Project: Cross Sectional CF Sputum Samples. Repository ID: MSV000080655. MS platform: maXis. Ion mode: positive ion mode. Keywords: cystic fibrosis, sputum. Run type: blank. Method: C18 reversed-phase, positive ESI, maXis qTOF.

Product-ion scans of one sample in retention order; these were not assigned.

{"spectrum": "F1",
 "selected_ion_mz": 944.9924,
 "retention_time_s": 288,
 "ms2": [[944.997, 100], [51.908, 53], [181.072, 52], [416.956, 50], [314.057, 45], [491.217, 45], [176.022, 43], [454.502, 42], [541.206, 41], [169.076, 40], [338.807, 40], [564.203, 40], [644.536, 40], [512.922, 39], [669.904, 39], [732.444, 39], [532.546, 38], [277.085, 37], [630.013, 37], [673.871, 37], [813.801, 37], [833.024, 37]]}

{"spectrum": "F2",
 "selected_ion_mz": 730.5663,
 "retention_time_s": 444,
 "ms2": [[184.060, 100], [339.279, 27], [337.269, 16], [265.084, 10], [530.989, 10], [390.274, 10], [413.191, 9], [728.519, 9], [300.134, 9], [727.578, 8], [555.371, 8], [254.818, 8], [338.286, 8], [340.289, 8], [544.526, 8], [602.265, 8], [614.439, 8], [162.032, 8], [398.946, 8], [414.084, 8], [235.992, 8], [100.929, 7]]}

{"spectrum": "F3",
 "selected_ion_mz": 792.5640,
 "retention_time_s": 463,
 "ms2": [[605.545, 100], [184.061, 62], [606.549, 51], [607.550, 22], [352.277, 21], [589.550, 17], [186.071, 14], [338.102, 14], [525.482, 13], [726.597, 13], [109.104, 12], [519.049, 12], [339.282, 11], [123.102, 11], [121.086, 11], [185.067, 11], [199.996, 11], [553.044, 11], [97.085, 11], [712.032, 11], [735.469, 11], [86.078, 10]]}

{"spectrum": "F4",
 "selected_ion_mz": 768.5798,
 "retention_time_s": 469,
 "ms2": [[184.063, 100], [576.493, 14], [418.838, 13], [175.021, 9], [194.988, 9], [751.515, 9], [162.037, 8], [146.998, 8], [337.104, 8], [473.025, 8], [520.865, 8], [625.506, 8], [314.269, 8], [595.837, 8], [767.061, 8], [57.897, 8], [373.074, 8], [225.096, 7], [388.015, 7], [482.524, 7], [86.078, 7], [459.116, 7]]}

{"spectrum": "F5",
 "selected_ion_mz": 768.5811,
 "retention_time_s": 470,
 "ms2": [[184.061, 100], [768.581, 11], [194.990, 10], [184.092, 9], [210.990, 8], [225.248, 8], [308.296, 6], [339.292, 6], [150.809, 6], [207.049, 6], [575.494, 6], [104.089, 6], [301.137, 6], [322.970, 6], [520.505, 6], [224.015, 5], [459.246, 5], [487.094, 5], [743.521, 5], [440.315, 5], [638.459, 5], [215.084, 5]]}

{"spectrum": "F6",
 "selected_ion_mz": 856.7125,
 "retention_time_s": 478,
 "ms2": [[184.061, 100], [483.192, 17], [542.484, 16], [569.030, 16], [306.919, 16], [336.073, 15], [134.990, 15], [796.502, 15], [387.287, 15], [86.079, 14], [445.747, 14], [651.439, 14], [486.931, 14], [185.058, 14], [697.557, 14], [341.143, 13], [361.383, 13], [107.035, 13], [576.504, 13], [812.578, 13], [366.134, 12], [196.129, 12]]}

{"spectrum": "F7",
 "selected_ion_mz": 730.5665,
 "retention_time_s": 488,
 "ms2": [[184.062, 100], [146.967, 17], [339.282, 16], [545.444, 12], [728.513, 9], [337.270, 8], [546.453, 7], [669.448, 7], [363.283, 6], [670.441, 5], [432.166, 5], [340.288, 5], [390.274, 5], [727.557, 5], [589.553, 5], [547.245, 4], [127.131, 4], [439.078, 4], [109.084, 4], [725.560, 4], [587.501, 4], [524.503, 4]]}

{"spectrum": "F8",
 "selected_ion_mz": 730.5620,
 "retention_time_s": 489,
 "ms2": [[184.061, 100], [670.445, 12], [337.273, 11], [587.530, 10], [146.969, 9], [669.440, 8], [545.450, 8], [523.463, 8], [339.285, 7], [224.009, 7], [730.552, 6], [185.063, 6], [667.474, 5], [546.456, 5], [124.984, 5], [524.477, 5], [543.491, 5], [668.492, 5], [728.524, 5], [104.091, 5], [95.066, 5], [148.972, 4]]}

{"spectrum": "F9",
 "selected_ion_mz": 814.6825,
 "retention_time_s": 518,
 "ms2": [[184.062, 100], [207.989, 25], [124.986, 13], [811.583, 12], [628.534, 10], [627.528, 10], [146.966, 9], [754.524, 8], [104.091, 7], [756.546, 6], [664.994, 6], [179.846, 6], [631.574, 6], [341.294, 6], [629.539, 6], [383.867, 6], [755.553, 6], [110.007, 6], [181.043, 6], [186.062, 6], [337.290, 6], [630.547, 6]]}

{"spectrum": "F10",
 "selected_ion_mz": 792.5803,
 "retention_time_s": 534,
 "ms2": [[184.062, 100], [605.547, 42], [606.550, 28], [792.582, 16], [790.561, 12], [146.969, 12], [185.064, 11], [607.556, 10], [339.282, 9], [735.527, 9], [733.507, 9], [340.291, 7], [603.518, 7], [789.614, 6], [609.517, 6], [267.256, 6], [604.536, 5], [611.536, 5], [81.049, 5], [734.523, 5], [337.667, 4], [788.625, 4]]}

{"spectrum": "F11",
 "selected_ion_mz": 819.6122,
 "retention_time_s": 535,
 "ms2": [[184.061, 100], [86.076, 24], [185.061, 24], [614.553, 19], [769.590, 14], [87.081, 14], [463.205, 14], [144.055, 13], [117.050, 13], [185.102, 13], [758.505, 12], [184.097, 12], [279.260, 12], [70.927, 12], [754.555, 11], [815.486, 11], [754.701, 11], [225.959, 11], [760.550, 11], [115.060, 11], [433.865, 11], [761.539, 11]]}

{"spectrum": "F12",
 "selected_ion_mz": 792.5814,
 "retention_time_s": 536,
 "ms2": [[184.061, 100], [605.547, 46], [606.551, 25], [339.283, 19], [733.508, 19], [185.063, 18], [603.529, 15], [792.590, 14], [146.969, 14], [735.521, 13], [610.525, 9], [734.509, 8], [607.553, 7], [352.278, 7], [95.070, 7], [340.284, 7], [194.996, 7], [459.241, 6], [438.190, 6], [649.523, 6], [133.111, 6], [604.536, 5]]}

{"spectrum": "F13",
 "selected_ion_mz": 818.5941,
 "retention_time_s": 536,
 "ms2": [[184.062, 100], [818.592, 19], [761.542, 19], [185.062, 17], [204.073, 15], [816.592, 13], [134.010, 12], [150.046, 12], [760.554, 12], [409.111, 12], [102.910, 11], [815.544, 11], [529.331, 11], [107.068, 10], [206.100, 10], [376.167, 10], [627.332, 10], [754.538, 10], [759.526, 10], [763.541, 10], [520.484, 10], [123.095, 10]]}

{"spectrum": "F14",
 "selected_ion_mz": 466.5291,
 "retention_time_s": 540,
 "ms2": [[466.528, 100], [86.078, 17], [134.989, 16], [178.989, 16], [333.225, 15], [176.054, 13], [449.321, 13], [128.938, 13], [184.081, 13], [329.213, 12], [177.092, 12], [270.317, 11], [464.169, 11], [230.231, 11], [106.050, 10], [294.356, 10], [337.086, 10], [238.089, 10], [208.043, 9], [242.833, 9], [184.875, 8], [453.778, 8]]}

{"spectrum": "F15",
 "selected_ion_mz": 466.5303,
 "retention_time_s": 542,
 "ms2": [[466.528, 100], [248.927, 17], [255.154, 16], [156.072, 15], [134.990, 15], [267.874, 14], [237.099, 14], [162.982, 13], [276.193, 13], [242.275, 13], [240.747, 12], [124.982, 11], [184.883, 11], [325.121, 11], [88.958, 11], [243.273, 9], [292.296, 9], [464.281, 8], [454.795, 8], [186.937, 7], [464.336, 6], [135.066, 4]]}

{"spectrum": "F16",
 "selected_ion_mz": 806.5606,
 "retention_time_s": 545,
 "ms2": [[184.062, 100], [749.506, 18], [625.521, 16], [146.969, 15], [389.301, 10], [626.518, 9], [603.526, 9], [728.507, 9], [109.095, 8], [185.061, 8], [86.077, 8], [750.512, 8], [756.560, 7], [78.109, 7], [605.551, 7], [163.996, 7], [164.979, 7], [373.962, 7], [749.568, 7], [757.566, 7], [284.987, 6], [133.171, 6]]}

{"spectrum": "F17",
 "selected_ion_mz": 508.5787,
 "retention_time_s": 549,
 "ms2": [[508.575, 100], [260.934, 13], [389.164, 13], [297.269, 12], [135.994, 12], [85.083, 12], [366.301, 10], [170.958, 10], [171.216, 10], [273.106, 10], [315.066, 10], [272.269, 9], [407.127, 9], [256.267, 9], [296.327, 8], [368.153, 8], [450.823, 7], [506.514, 7], [277.977, 7], [216.913, 6], [256.293, 6], [426.206, 6]]}

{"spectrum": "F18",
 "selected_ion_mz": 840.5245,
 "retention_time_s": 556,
 "ms2": [[184.063, 100], [782.568, 27], [725.560, 23], [757.560, 18], [794.608, 16], [543.578, 16], [657.572, 15], [655.560, 15], [185.064, 14], [723.490, 14], [697.480, 14], [373.382, 14], [838.492, 13], [416.974, 13], [655.580, 13], [340.288, 12], [667.474, 12], [783.568, 12], [840.522, 12], [107.068, 12], [390.302, 12], [574.278, 12]]}

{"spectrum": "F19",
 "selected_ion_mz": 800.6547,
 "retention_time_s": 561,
 "ms2": [[184.062, 100], [185.066, 19], [146.971, 12], [186.066, 8], [798.548, 7], [784.553, 6], [194.995, 5], [339.282, 5], [162.047, 5], [798.534, 5], [798.616, 5], [162.952, 5], [87.976, 4], [196.063, 4], [744.476, 4], [57.990, 4], [135.135, 4], [460.245, 4], [119.068, 4], [163.994, 4], [165.190, 4], [796.631, 4]]}

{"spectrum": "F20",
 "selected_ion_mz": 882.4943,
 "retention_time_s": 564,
 "ms2": [[184.062, 100], [305.975, 39], [756.548, 28], [306.972, 27], [283.010, 22], [697.485, 22], [627.533, 21], [824.521, 21], [341.308, 20], [605.546, 19], [493.251, 18], [621.589, 16], [882.492, 15], [758.543, 15], [782.559, 15], [793.940, 15], [285.198, 14], [499.158, 14], [312.833, 14], [754.489, 14], [285.993, 13], [599.482, 13]]}

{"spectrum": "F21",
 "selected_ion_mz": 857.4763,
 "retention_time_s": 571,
 "ms2": [[184.061, 100], [305.974, 58], [855.570, 23], [857.474, 21], [795.486, 14], [649.513, 14], [794.502, 12], [671.501, 12], [854.688, 12], [284.005, 11], [183.992, 11], [306.977, 11], [752.515, 10], [173.102, 10], [104.090, 10], [107.927, 10], [244.839, 10], [467.237, 10], [671.131, 10], [478.311, 10], [657.390, 10], [425.161, 10]]}

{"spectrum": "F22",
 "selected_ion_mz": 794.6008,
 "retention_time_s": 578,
 "ms2": [[184.062, 100], [794.608, 19], [339.280, 18], [146.967, 13], [733.522, 12], [607.555, 11], [734.585, 10], [605.546, 9], [86.078, 9], [736.531, 8], [340.284, 8], [756.516, 7], [735.531, 7], [459.243, 6], [737.575, 6], [589.562, 6], [340.247, 6], [99.062, 6], [621.337, 6], [341.308, 5], [792.583, 5], [154.994, 5]]}

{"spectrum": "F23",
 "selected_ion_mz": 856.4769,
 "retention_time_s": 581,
 "ms2": [[184.063, 100], [305.974, 72], [306.977, 30], [856.482, 26], [303.980, 18], [795.521, 14], [671.489, 11], [757.553, 11], [854.705, 11], [268.002, 10], [852.674, 10], [797.530, 10], [146.969, 10], [795.482, 9], [283.993, 9], [304.781, 9], [854.585, 9], [854.471, 8], [185.129, 8], [111.102, 8], [503.333, 8], [672.506, 8]]}

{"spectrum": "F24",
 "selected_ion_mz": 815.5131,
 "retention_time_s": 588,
 "ms2": [[184.062, 100], [756.552, 19], [86.076, 11], [185.068, 11], [146.968, 11], [207.989, 10], [812.618, 9], [628.532, 8], [757.570, 6], [573.494, 6], [697.482, 5], [698.477, 5], [551.523, 5], [105.057, 5], [87.028, 4], [423.200, 4], [574.480, 4], [249.019, 4], [550.366, 4], [184.097, 4], [164.990, 3], [695.476, 3]]}

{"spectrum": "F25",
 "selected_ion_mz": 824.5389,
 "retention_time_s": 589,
 "ms2": [[184.061, 100], [756.550, 46], [757.547, 39], [573.485, 18], [754.517, 18], [697.472, 17], [146.971, 16], [551.518, 13], [184.101, 11], [186.063, 11], [109.087, 10], [822.616, 10], [824.537, 10], [472.278, 10], [780.568, 10], [820.516, 10], [123.064, 9], [554.341, 9], [758.550, 9], [186.123, 9], [677.055, 9], [768.489, 9]]}

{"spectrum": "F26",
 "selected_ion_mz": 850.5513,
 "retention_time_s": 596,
 "ms2": [[782.562, 100], [184.062, 78], [283.992, 51], [780.531, 43], [781.550, 29], [723.476, 28], [834.480, 24], [721.477, 23], [847.640, 18], [783.571, 18], [87.072, 17], [146.968, 17], [723.494, 16], [117.076, 16], [176.122, 16], [164.986, 15], [303.954, 14], [175.116, 14], [173.086, 14], [814.493, 14], [675.974, 13], [267.996, 13]]}

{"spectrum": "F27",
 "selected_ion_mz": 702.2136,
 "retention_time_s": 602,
 "ms2": [[184.062, 100], [339.285, 34], [446.121, 28], [429.087, 27], [355.065, 25], [311.253, 23], [561.522, 23], [337.264, 18], [445.118, 17], [185.065, 16], [238.141, 16], [430.087, 16], [251.176, 15], [356.079, 15], [186.109, 15], [313.263, 15], [371.150, 14], [125.071, 14], [414.170, 14], [204.048, 13], [339.046, 13], [359.026, 13]]}

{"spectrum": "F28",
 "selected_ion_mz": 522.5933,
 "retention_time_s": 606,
 "ms2": [[522.596, 100], [381.322, 21], [520.574, 11], [382.326, 11], [184.873, 8], [133.070, 7], [478.910, 7], [178.006, 6], [270.866, 6], [162.982, 6], [313.276, 6], [261.008, 6], [451.181, 6], [214.169, 6], [265.893, 5], [366.145, 5], [284.068, 5], [488.300, 5], [513.264, 5], [177.050, 5], [355.200, 5], [321.140, 5]]}

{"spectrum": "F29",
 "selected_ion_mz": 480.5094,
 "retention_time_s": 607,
 "ms2": [[480.513, 100], [256.254, 24], [90.962, 11], [337.095, 8], [45.937, 8], [163.043, 8], [88.052, 7], [195.125, 7], [102.070, 7], [271.311, 7], [337.130, 7], [162.981, 7], [444.086, 7], [171.078, 6], [164.866, 6], [338.102, 6], [477.324, 6], [162.049, 6], [265.096, 6], [177.134, 5], [216.913, 5], [242.281, 5]]}

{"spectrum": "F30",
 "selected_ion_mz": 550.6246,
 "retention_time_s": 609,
 "ms2": [[550.628, 100], [296.242, 16], [195.087, 15], [254.269, 14], [296.204, 14], [548.576, 14], [323.153, 14], [226.946, 14], [324.329, 13], [315.035, 13], [255.047, 13], [147.001, 12], [354.268, 12], [321.226, 12], [355.070, 12], [371.165, 12], [184.875, 11], [539.146, 11], [547.608, 11], [286.806, 11], [219.053, 11], [282.312, 11]]}
